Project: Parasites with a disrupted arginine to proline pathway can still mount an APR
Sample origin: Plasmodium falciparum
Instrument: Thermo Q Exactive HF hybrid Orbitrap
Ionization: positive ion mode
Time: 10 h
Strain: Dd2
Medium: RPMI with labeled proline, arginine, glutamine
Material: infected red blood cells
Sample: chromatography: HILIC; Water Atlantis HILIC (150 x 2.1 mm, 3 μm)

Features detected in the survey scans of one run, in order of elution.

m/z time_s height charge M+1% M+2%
84.960 707 6.3e5 - - -
163.133 707 4.5e5 - - -
185.077 707 1.0e6 - - -
179.128 707 5.5e5 - - -
147.168 708 3.3e6 - - -
129.139 708 2.7e6 - - -
167.013 708 6.7e5 - - -
199.189 708 5.2e5 1 8 -
141.000 709 8.3e5 - - -
172.133 709 8.3e5 - - -
163.133 709 4.4e5 - - -
125.986 709 1.5e6 - - -
185.128 710 8.7e5 - - -
112.112 710 6.9e5 - - -
147.162 710 5.2e5 - - -
129.139 710 2.3e6 - - -
100.076 711 2.6e6 - - -
147.162 711 5.8e5 - - -
167.013 711 4.9e5 - - -
129.139 711 2.5e6 - - -
185.128 711 1.7e6 2 21 -
187.225 711 1.5e6 - - -
100.076 711 3.1e6 - - -
158.027 712 2.5e6 - - -
141.000 713 8.9e5 - - -
112.112 713 7.5e5 - - -
163.133 713 4.8e5 - - -
118.086 713 1.3e6 - - -
185.128 714 2.1e6 2 21 -
369.249 714 9.8e5 1 19 -
118.065 714 6.7e5 - - -
167.013 714 5.7e5 - - -
129.139 714 2.4e6 - - -
187.225 714 1.6e6 - - -
84.960 714 7.0e5 - - -
72.081 714 5.4e5 - - -
206.055 714 4.9e5 - - -
163.133 714 4.6e5 - - -
167.013 714 4.7e5 - - -
141.000 715 8.2e5 - - -
130.159 715 7.6e5 - - -
100.075 715 3.0e6 - - -
187.225 716 1.4e6 - - -
147.162 716 5.3e5 - - -
129.139 716 2.5e6 - - -
130.159 716 7.7e5 - - -
118.065 716 5.7e5 - - -
102.128 716 5.4e5 - - -
187.225 716 1.6e6 - - -
185.077 716 5.0e5 - - -
231.116 717 7.0e5 - - -
167.013 718 5.8e5 - - -
124.087 719 5.1e5 - - -
74.096 719 1.4e6 - - -
102.128 719 5.5e5 - - -
100.075 719 3.0e6 - - -
141.000 719 8.2e5 - - -
84.960 719 6.3e5 - - -
473.119 719 4.7e5 1 21 4
199.189 719 5.5e5 - - -
163.133 720 4.7e5 - - -
118.065 720 6.1e5 - - -
129.139 720 2.5e6 - - -
74.096 720 1.5e6 - - -
118.086 720 1.3e6 - - -
72.081 720 4.8e5 - - -
187.225 721 1.5e6 - - -
130.159 721 8.2e5 - - -
147.162 721 5.5e5 - - -
199.188 722 6.2e5 - - -
100.075 722 3.0e6 - - -
129.139 722 2.3e6 - - -
125.986 722 1.5e6 - - -
199.189 723 5.3e5 - - -
146.162 723 3.5e5 - - -
129.139 723 2.5e6 - - -
187.225 723 1.6e6 - - -
172.133 723 1.1e6 - - -
130.159 723 8.5e5 - - -
147.162 723 5.7e5 - - -
124.087 723 5.1e5 - - -
74.096 724 1.5e6 - - -
118.086 724 1.3e6 - - -
84.960 724 6.6e5 - - -
118.065 724 6.1e5 - - -
102.128 724 5.4e5 - - -
194.154 725 3.6e5 - - -
158.027 725 2.4e6 - - -
141.000 725 8.7e5 - - -
74.096 725 1.5e6 - - -
167.013 726 5.1e5 - - -
72.081 726 4.8e5 - - -
100.075 726 3.0e6 - - -
141.000 726 8.2e5 - - -
112.112 726 6.9e5 - - -
118.065 726 6.2e5 - - -
118.086 726 1.2e6 - - -
130.159 726 7.7e5 - - -
124.087 726 5.4e5 - - -
147.162 726 5.1e5 - - -
125.986 727 1.6e6 - - -
74.096 727 1.4e6 - - -
167.013 727 5.2e5 - - -
102.128 727 4.6e5 - - -
112.112 728 6.5e5 - - -
84.960 728 6.5e5 - - -
124.087 728 5.0e5 - - -
163.133 728 4.8e5 - - -
100.075 728 2.9e6 - - -
187.225 728 1.5e6 - - -
147.162 728 4.9e5 - - -
158.027 729 2.8e6 - - -
141.000 729 8.9e5 - - -
102.128 729 4.9e5 - - -
147.162 729 4.8e5 - - -
141.000 729 7.6e5 - - -
158.027 730 2.2e6 - - -
231.116 730 7.0e5 - - -
84.960 730 6.5e5 - - -
112.112 730 6.2e5 - - -
172.133 730 8.9e5 - - -
129.139 731 2.2e6 - - -
125.986 731 1.5e6 - - -
72.081 731 4.6e5 - - -
172.133 731 9.1e5 - - -
167.013 731 5.4e5 - - -
102.128 731 5.3e5 - - -
100.075 731 3.0e6 - - -
130.159 731 7.9e5 - - -
118.065 731 6.2e5 - - -
147.162 732 4.9e5 - - -
231.116 733 7.9e5 - - -
84.960 733 7.0e5 - - -
118.065 733 6.3e5 - - -
158.027 734 2.3e6 - - -
74.096 734 1.5e6 - - -
112.112 734 6.0e5 - - -
102.128 734 5.0e5 - - -
147.162 734 5.0e5 - - -
167.013 734 4.8e5 - - -
129.139 734 2.1e6 - - -
172.133 734 9.0e5 - - -
163.133 734 4.3e5 - - -
118.086 734 1.2e6 - - -
147.168 735 2.7e6 - - -
167.013 735 4.8e5 - - -
125.986 735 1.5e6 - - -
141.000 735 7.9e5 - - -
84.960 735 6.6e5 - - -
118.065 735 6.1e5 - - -
129.139 735 2.3e6 - - -
125.986 735 1.5e6 - - -
124.087 735 5.5e5 - - -
141.958 735 3.6e5 1 4 -
141.000 736 7.7e5 - - -
163.133 736 4.5e5 - - -
74.096 736 1.5e6 - - -
167.013 736 5.1e5 - - -
197.173 736 4.1e5 - - -
118.086 737 1.2e6 - - -
112.112 737 6.2e5 - - -
100.075 737 2.9e6 - - -
141.000 737 8.1e5 - - -
84.960 737 6.7e5 - - -
167.013 737 5.0e5 - - -
163.133 738 4.7e5 - - -
167.013 738 5.9e5 - - -
158.027 738 2.5e6 - - -
118.065 738 6.3e5 - - -
112.112 738 5.2e5 - - -
100.075 739 3.0e6 - - -
84.960 739 6.6e5 - - -
112.112 739 5.7e5 - - -
158.027 739 2.8e6 - - -
141.000 739 9.8e5 1 7 -
231.116 739 7.7e5 - - -
124.087 739 4.3e5 - - -
125.986 740 1.5e6 - - -
163.133 740 5.0e5 - - -
118.065 741 6.5e5 - - -
158.027 741 2.6e6 - - -
130.159 741 7.7e5 - - -
112.112 742 6.2e5 1 9 -
72.081 742 4.3e5 - - -
163.133 742 4.2e5 - - -
197.173 742 3.7e5 - - -
187.225 743 1.4e6 - - -
199.189 743 5.0e5 - - -
112.112 744 5.0e5 - - -
167.013 744 4.7e5 - - -
102.128 744 5.1e5 - - -
163.133 744 4.7e5 - - -
141.958 744 4.0e5 - - -
147.168 744 2.5e6 - - -
187.225 744 1.6e6 - - -
130.159 744 7.9e5 - - -
125.986 744 1.5e6 - - -
84.960 744 6.8e5 - - -
124.087 744 4.7e5 - - -
158.027 745 2.7e6 - - -
